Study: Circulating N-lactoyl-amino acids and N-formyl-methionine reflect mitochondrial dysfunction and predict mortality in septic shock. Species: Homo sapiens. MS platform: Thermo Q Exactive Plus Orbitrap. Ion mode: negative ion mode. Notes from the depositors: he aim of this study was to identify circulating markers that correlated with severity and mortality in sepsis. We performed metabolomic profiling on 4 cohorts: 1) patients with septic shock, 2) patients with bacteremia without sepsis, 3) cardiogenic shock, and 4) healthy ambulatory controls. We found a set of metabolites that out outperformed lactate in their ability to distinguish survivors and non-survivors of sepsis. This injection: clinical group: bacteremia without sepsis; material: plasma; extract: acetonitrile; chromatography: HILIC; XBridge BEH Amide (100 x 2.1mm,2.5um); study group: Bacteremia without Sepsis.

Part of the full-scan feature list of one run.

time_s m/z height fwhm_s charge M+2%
369 370.011 1.6e6 11 - -
369 82.003 1.1e6 15 - -
369 223.029 9.0e5 10 - -
369 455.013 8.4e5 31 - -
369 532.982 8.2e5 23 - -
369 791.981 7.1e5 9 - -
371 305.023 2.0e8 32 1 -
371 387.026 1.3e8 31 1 2
371 469.029 6.7e7 31 - -
371 551.032 3.5e7 10 1 4
371 633.035 1.7e7 9 1 -
371 345.015 1.4e7 31 1 2
371 427.018 8.3e6 31 1 3
371 492.990 5.3e6 31 1 3
371 288.008 2.5e6 32 1 -
371 615.994 1.3e6 8 1 -
371 709.978 1.3e6 9 - -
371 668.977 1.3e6 8 - -
371 926.966 1.1e6 9 1 -
371 452.014 9.7e5 9 - -
371 844.963 9.6e5 9 1 -
371 223.009 9.6e5 32 - -
371 985.007 8.1e5 7 1 -
371 586.974 7.5e5 22 - -
371 70.340 7.1e5 9 - -
372 141.017 9.4e8 28 - -
372 124.001 3.0e7 33 1 1
372 738.999 4.2e6 9 - -
372 471.034 2.1e6 31 - -
372 206.005 2.0e6 32 1 -
372 903.005 1.8e6 8 1 -
372 291.007 1.7e6 32 - -
372 697.997 1.3e6 8 - -
372 614.986 1.0e6 25 - -
373 223.020 1.5e8 32 - -
373 715.038 9.9e6 9 1 7
373 656.996 5.9e6 9 1 -
373 797.041 3.3e6 9 - -
373 821.002 2.3e6 9 1 -
373 591.025 1.6e6 30 - -
373 305.041 1.6e6 31 - -
373 750.980 1.0e6 8 - -
373 779.999 9.6e5 7 - -
373 387.052 9.5e5 31 - -
373 696.989 9.3e5 28 - -
374 181.009 2.2e7 34 1 -
374 99.007 1.6e7 6 1 -
374 263.012 1.3e7 33 1 2
374 142.996 1.1e6 37 - -
374 627.975 1.0e6 11 - -
374 762.960 9.8e5 22 - -
374 680.957 7.0e5 21 - -
375 328.984 2.8e6 23 1 -
375 119.017 1.3e6 5 - -
375 179.038 9.9e5 5 - -
375 450.980 8.6e5 6 - -
376 246.981 2.8e6 21 - -
376 94.981 2.8e6 4 - -
376 83.025 2.0e6 6 - -
376 155.002 1.7e6 28 - -
376 107.045 1.3e6 5 - -
376 286.974 7.7e5 6 - -
376 368.976 6.9e5 6 - -
378 179.056 3.7e6 6 1 -
378 239.077 1.8e6 6 1 -
378 100.986 1.1e6 6 - -
378 204.970 9.2e5 6 - -
379 136.033 4.0e6 23 - -
379 145.062 1.6e6 12 - -
379 133.014 9.9e5 5 1 -
380 313.053 6.9e7 6 1 13
380 335.035 2.0e7 6 1 12
380 156.023 1.7e7 6 2 -
380 417.038 3.9e6 5 1 12
380 291.083 3.7e6 6 1 -
380 157.021 2.2e6 6 - -
380 375.027 1.9e6 6 1 14
380 499.041 1.4e6 6 1 13
380 627.112 1.1e6 4 1 38
380 649.095 1.1e6 4 1 -
381 315.042 4.3e6 6 1 2
381 343.995 3.8e6 5 1 -
383 154.062 6.6e6 18 1 -
385 112.937 1.3e6 5 - -
387 99.007 5.5e6 9 - -
387 233.078 1.6e6 7 1 -
387 215.067 1.1e6 7 1 -
391 96.960 1.5e6 5 - -
391 172.958 1.2e6 14 - -
393 118.942 1.3e6 6 - -
393 116.929 9.4e5 16 - -
393 200.945 7.5e5 6 - -
393 296.038 6.9e5 9 1 9
395 96.960 1.2e7 5 - -
400 291.096 1.7e7 6 - -
400 389.049 6.9e6 3 1 -
401 313.065 7.9e6 9 1 -
401 605.157 2.3e6 5 1 -
402 291.083 1.5e9 6 1 2
402 145.038 1.4e7 5 1 -
402 583.173 6.5e6 6 1 7
402 72.772 4.2e6 6 - -
402 273.073 2.8e6 6 1 -
402 123.043 2.7e6 6 - -
402 913.212 2.6e6 5 1 12
402 145.540 1.6e6 5 - -
402 88.040 1.3e6 7 - -
402 143.082 1.3e6 6 - -
402 187.072 1.2e6 7 - -
402 159.114 9.3e5 8 - -
402 203.104 8.7e5 6 - -
402 114.056 7.9e5 6 - -
403 329.030 1.8e8 6 1 1
403 164.011 1.4e8 5 1 2
403 621.121 1.7e7 5 1 6
403 164.513 1.4e7 5 2 -
403 659.068 5.7e6 5 1 -
403 329.532 4.2e6 5 - -
403 333.023 3.2e6 6 - -
403 494.049 2.8e6 3 - -
403 247.093 2.5e6 6 1 -
403 951.158 2.0e6 5 1 -
403 721.068 9.4e5 5 - -
403 165.009 9.0e5 5 - -
403 643.104 8.3e5 7 - -
404 351.012 2.5e6 7 - -
404 89.025 9.5e5 38 - -
410 136.033 1.4e6 13 - -
411 156.991 7.6e5 125 - -
411 119.035 6.9e5 44 - -
412 101.061 9.8e5 5 - -
413 449.153 1.1e6 5 1 -
415 136.033 1.8e6 5 - -
417 92.035 7.4e5 17 - -
417 99.007 7.3e5 27 - -
422 136.033 1.9e6 8 1 2
422 155.002 1.2e6 8 - -
422 83.025 7.3e5 458 - -
427 191.020 8.4e6 22 1 -
427 136.033 1.7e6 11 - -
428 343.995 1.9e7 23 1 -
428 341.999 1.2e6 23 1 -
428 101.061 1.0e6 165 - -
429 155.002 1.2e6 11 - -
433 315.042 5.5e6 28 1 2
433 89.025 7.9e5 10 - -
434 239.017 2.8e6 29 1 9
444 155.002 1.3e6 10 - -
455 89.025 7.5e5 18 - -
461 172.958 3.3e6 27 - -
461 155.002 1.3e6 17 - -
469 141.017 3.9e6 16 - -
474 172.958 3.6e6 16 - -
474 155.002 1.3e6 16 - -
478 116.929 7.1e5 73 - -
481 172.958 3.8e6 9 - -
486 173.104 2.5e6 15 1 -
487 155.002 1.3e6 18 - -
487 94.981 7.1e5 134 - -
488 131.083 1.2e6 23 1 -
492 145.098 4.9e6 16 1 -
493 172.958 3.5e6 9 - -
500 172.958 3.7e6 6 - -
501 155.002 1.3e6 6 - -
510 141.017 2.9e6 76 - -
518 155.002 1.4e6 28 - -
540 89.025 8.6e5 80 - -
543 343.995 2.7e7 56 1 2
543 342.000 1.7e6 56 1 -
553 191.020 8.0e6 97 1 -
553 89.025 9.0e5 23 - -
554 155.002 1.4e6 37 - -
571 89.025 8.7e5 22 - -
584 141.017 2.6e6 17 - -
584 155.002 1.4e6 22 - -
593 155.002 1.4e6 42 - -
602 101.061 8.6e5 89 - -
617 116.929 9.1e5 72 - -
629 172.958 4.5e6 84 - -
629 141.017 2.7e6 42 - -
634 172.958 4.6e6 33 - -
662 89.025 8.9e5 74 - -
670 141.017 2.7e6 14 - -
671 155.002 1.3e6 14 - -
671 96.970 1.2e6 222 - -
680 96.970 1.3e6 9 - -
687 96.970 1.3e6 89 - -
695 116.929 1.1e6 96 - -
704 92.035 7.5e5 353 - -
720 89.025 9.9e5 83 - -
739 155.002 1.3e6 13 - -
749 89.025 9.8e5 18 - -
763 155.002 1.3e6 5 - -
774 155.002 1.3e6 11 - -
779 155.002 1.4e6 13 - -
790 141.017 2.0e6 24 - -
797 155.002 1.4e6 11 - -
811 141.017 1.8e6 17 - -
811 96.970 7.0e5 41 - -
812 155.002 1.5e6 17 - -
823 155.002 1.6e6 9 - -
828 155.002 1.6e6 5 - -
828 89.025 1.0e6 41 - -
833 141.017 1.8e6 7 - -
833 155.002 1.6e6 7 - -
838 89.025 9.4e5 9 - -
842 141.017 1.8e6 12 - -
844 173.957 7.2e5 12 - -
848 155.002 1.9e6 12 - -
853 141.017 2.0e6 5 - -
854 155.002 2.0e6 10 - -
854 255.233 1.5e6 7 1 -
857 283.264 1.1e6 6 1 -
857 119.035 6.9e5 14 - -
859 227.005 7.0e5 107 1 7
862 141.017 2.4e6 9 - -
862 232.979 1.2e6 193 - -
863 155.002 2.1e6 18 - -
863 166.984 1.2e6 87 - -
867 172.958 9.0e6 118 - -
867 232.925 1.0e6 145 - -
872 101.061 8.9e5 200 - -
879 94.981 2.2e6 23 - -
879 116.929 1.4e6 159 - -
881 172.958 8.9e6 8 - -
883 315.042 1.0e6 51 1 2
886 154.947 1.2e6 120 - -
886 173.957 9.6e5 39 - -
893 173.957 8.8e5 8 - -
897 172.958 8.2e6 12 - -
902 116.929 1.1e6 10 - -
922 116.929 1.4e6 21 - -
